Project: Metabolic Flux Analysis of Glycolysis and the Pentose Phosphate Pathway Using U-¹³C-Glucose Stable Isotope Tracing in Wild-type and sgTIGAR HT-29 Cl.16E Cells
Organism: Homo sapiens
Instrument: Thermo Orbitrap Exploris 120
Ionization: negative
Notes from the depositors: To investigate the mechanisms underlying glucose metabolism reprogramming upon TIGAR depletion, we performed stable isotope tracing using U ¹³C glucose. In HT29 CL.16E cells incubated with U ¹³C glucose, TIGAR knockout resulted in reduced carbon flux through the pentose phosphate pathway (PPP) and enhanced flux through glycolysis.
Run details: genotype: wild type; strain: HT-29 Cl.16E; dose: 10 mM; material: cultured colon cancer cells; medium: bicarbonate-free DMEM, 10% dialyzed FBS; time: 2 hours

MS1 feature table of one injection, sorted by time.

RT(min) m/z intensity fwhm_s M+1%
3.70 916.762 7.4e5 4 25
3.70 158.995 7.0e5 5 -
3.70 232.921 4.6e5 5 -
3.70 822.781 4.0e5 4 -
3.70 1016.737 3.8e5 4 48
3.70 142.975 3.6e5 3 -
3.70 159.992 2.9e5 5 -
3.70 528.850 2.7e5 5 -
3.70 885.767 2.0e5 5 -
3.70 453.896 2.0e5 4 -
3.70 258.964 1.8e5 4 -
3.71 356.941 5.5e5 5 -
3.71 1040.782 5.4e5 3 -
3.71 430.873 3.5e5 5 -
3.71 650.871 9.3e5 4 -
3.72 940.807 1.7e6 4 -
3.72 720.808 1.5e6 4 -
3.72 942.805 1.3e6 4 28
3.72 748.849 8.4e5 3 20
3.72 884.763 8.0e5 5 -
3.72 454.918 7.5e5 4 16
3.72 846.826 6.6e5 4 24
3.72 338.929 2.8e5 5 -
3.72 72.098 2.5e5 4 -
3.72 981.745 1.9e5 4 -
3.72 1042.781 1.8e5 5 -
3.72 534.883 1.7e5 4 -
3.72 527.855 1.7e5 4 -
3.72 552.894 7.5e5 4 -
3.72 71.875 6.3e5 4 -
3.72 82.762 3.4e5 3 -
3.72 785.792 3.3e5 4 -
3.72 436.906 2.2e5 4 -
3.72 788.784 2.1e5 5 -
3.73 201.071 3.6e5 5 -
3.73 139.976 2.5e5 5 -
3.73 651.876 2.0e5 4 -
3.73 202.079 1.8e6 5 15
3.73 203.087 9.9e5 5 -
3.73 1038.783 6.5e5 4 34
3.73 941.810 4.2e5 4 -
3.73 355.919 2.3e5 5 -
3.73 312.932 1.9e5 3 -
3.73 687.814 2.7e5 2 -
3.74 494.957 2.6e5 2 -
3.74 257.969 1.7e5 2 -
3.76 90.019 1.9e5 5 -
3.76 152.996 8.3e5 1 -
3.77 167.066 3.8e5 3 -
3.77 149.055 2.5e5 5 -
3.78 74.024 1.4e6 2 -
3.78 201.025 1.2e6 4 -
3.78 152.996 1.0e6 2 -
3.78 179.056 9.5e5 2 -
3.78 89.043 7.0e5 3 -
3.78 85.029 5.0e5 4 -
3.78 118.041 1.2e6 6 -
3.80 112.052 4.4e5 9 -
3.80 203.023 2.6e5 5 -
3.80 201.025 1.3e6 2 -
3.80 396.979 3.1e5 12 16
3.80 868.789 1.9e5 9 -
3.81 408.911 6.6e5 5 13
3.81 631.905 3.1e5 6 -
3.81 729.882 2.1e5 5 -
3.81 588.834 9.6e5 5 14
3.81 845.832 2.8e5 3 -
3.81 943.808 2.0e5 3 -
3.82 940.806 1.0e6 3 22
3.82 786.786 7.8e5 5 -
3.82 688.809 6.7e5 5 17
3.82 826.856 6.4e5 5 -
3.82 980.742 6.1e5 4 34
3.82 748.849 4.8e5 3 -
3.82 156.987 4.6e5 2 -
3.82 1038.783 4.6e5 3 26
3.82 828.854 4.1e5 4 -
3.82 156.987 4.0e5 4 -
3.82 71.875 3.8e5 3 -
3.82 924.833 3.4e5 4 -
3.82 352.931 1.9e5 4 -
3.82 82.762 1.8e5 3 -
3.82 630.902 1.6e6 12 -
3.82 686.811 1.5e6 11 -
3.82 728.879 1.2e6 5 -
3.82 882.765 9.2e5 5 25
3.82 650.871 6.7e5 3 20
3.82 632.900 5.9e5 6 -
3.82 730.877 5.3e5 11 19
3.82 552.894 4.0e5 4 13
3.82 846.826 4.0e5 3 26
3.82 354.949 3.9e5 4 19
3.82 156.912 3.0e5 9 -
3.82 944.804 2.9e5 3 -
3.82 490.857 2.6e5 5 -
3.82 926.831 2.1e5 5 -
3.82 784.788 1.2e6 5 -
3.82 436.946 6.5e5 10 -
3.82 310.934 6.2e5 5 10
3.82 506.888 5.1e5 5 17
3.82 886.762 2.3e5 4 -
3.83 532.925 1.5e6 12 14
3.83 156.993 9.8e5 1 -
3.83 215.033 3.8e5 3 -
3.83 604.865 4.3e5 10 -
3.84 299.002 3.1e5 12 -
3.84 964.768 2.0e5 9 -
3.84 152.996 9.6e5 1 -
3.85 337.974 3.7e5 10 -
3.85 866.791 2.9e5 9 -
3.86 338.969 5.7e5 13 -
3.86 670.837 3.6e5 11 26
3.86 418.974 5.3e5 4 15
3.86 148.007 5.2e5 5 -
3.86 516.951 3.4e5 4 -
3.86 712.905 2.6e5 3 -
3.87 158.989 1.5e6 2 -
3.87 201.026 1.4e6 14 9
3.87 250.973 3.9e5 2 -
3.87 446.927 3.5e5 2 -
3.87 768.814 3.5e5 10 22
3.87 614.928 3.1e5 4 20
3.87 118.051 7.6e5 2 7
3.87 159.965 4.4e5 7 -
3.87 78.959 3.1e5 2 -
3.87 157.994 1.0e6 2 -
3.87 544.904 2.3e5 3 -
3.87 406.183 1.7e5 3 -
3.88 221.031 9.7e5 1 -
3.88 320.997 7.5e5 5 9
3.88 223.020 3.8e5 7 -
3.88 98.025 1.8e5 20 -
3.88 211.082 8.4e5 3 7
3.88 113.024 4.3e5 1 -
3.88 572.860 2.3e5 8 -
3.89 118.051 9.1e5 3 -
3.89 112.986 6.8e5 5 -
3.89 119.017 4.9e5 4 8
3.89 167.066 3.0e5 3 -
3.89 209.155 2.8e5 5 -
3.89 259.023 2.2e5 2 -
3.89 181.072 1.8e5 3 -
3.90 221.031 1.2e6 2 7
3.90 92.034 7.1e5 3 -
3.90 159.965 5.3e5 2 -
3.90 85.029 4.1e5 3 -
3.90 399.151 2.9e5 2 28
3.90 118.041 2.7e5 2 -
3.90 161.046 6.5e5 3 9
3.90 113.024 6.5e5 2 -
3.90 311.098 3.0e5 2 16
3.90 242.044 2.9e5 2 -
3.90 83.025 2.4e5 10 -
3.90 71.014 2.2e5 3 -
3.90 298.130 1.8e5 5 -
3.91 347.075 2.9e5 3 -
3.91 235.974 2.7e5 6 -
3.92 223.028 5.0e5 18 -
3.92 654.863 2.0e5 8 -
3.93 85.004 5.3e5 2 -
3.94 217.003 5.6e5 23 -
3.94 159.965 4.8e5 2 -
3.94 134.047 3.4e5 9 -
3.96 85.004 6.8e5 1 -
3.96 159.965 4.6e5 2 -
3.96 132.030 3.7e5 3 11
3.97 242.044 6.5e5 3 7
3.97 112.986 4.6e5 3 -
3.99 173.057 7.3e5 3 6
4.00 162.940 2.7e5 8 -
4.00 112.052 4.2e5 7 -
4.00 172.958 2.4e5 8 -
4.00 119.947 2.3e5 4 -
4.01 154.947 3.2e5 8 -
4.01 116.973 5.5e5 11 -
4.01 143.991 4.4e5 7 -
4.02 119.947 2.6e5 2 -
4.03 116.929 4.1e5 6 -
4.04 112.986 5.0e5 5 -
4.05 135.030 4.3e5 1 -
4.05 149.045 6.6e5 2 -
4.05 228.028 4.2e5 4 10
4.05 105.019 3.1e5 8 -
4.05 203.983 2.1e5 4 -
4.06 131.054 9.8e5 3 16
4.06 188.010 8.9e5 2 -
4.06 139.043 3.2e5 1 -
4.06 299.065 1.2e6 2 12
4.06 131.054 1.2e6 1 13
4.06 231.002 7.4e5 3 6
4.06 156.991 6.0e5 4 -
4.06 190.007 3.2e5 3 -
4.06 154.062 2.2e5 4 -
4.06 212.054 1.9e6 4 8
4.06 149.046 9.7e5 4 8
4.06 182.057 2.4e5 4 12
4.06 173.093 1.7e5 4 -
4.07 112.986 5.5e5 2 -
4.07 77.015 2.2e5 2 -
4.08 89.024 1.6e6 1 -
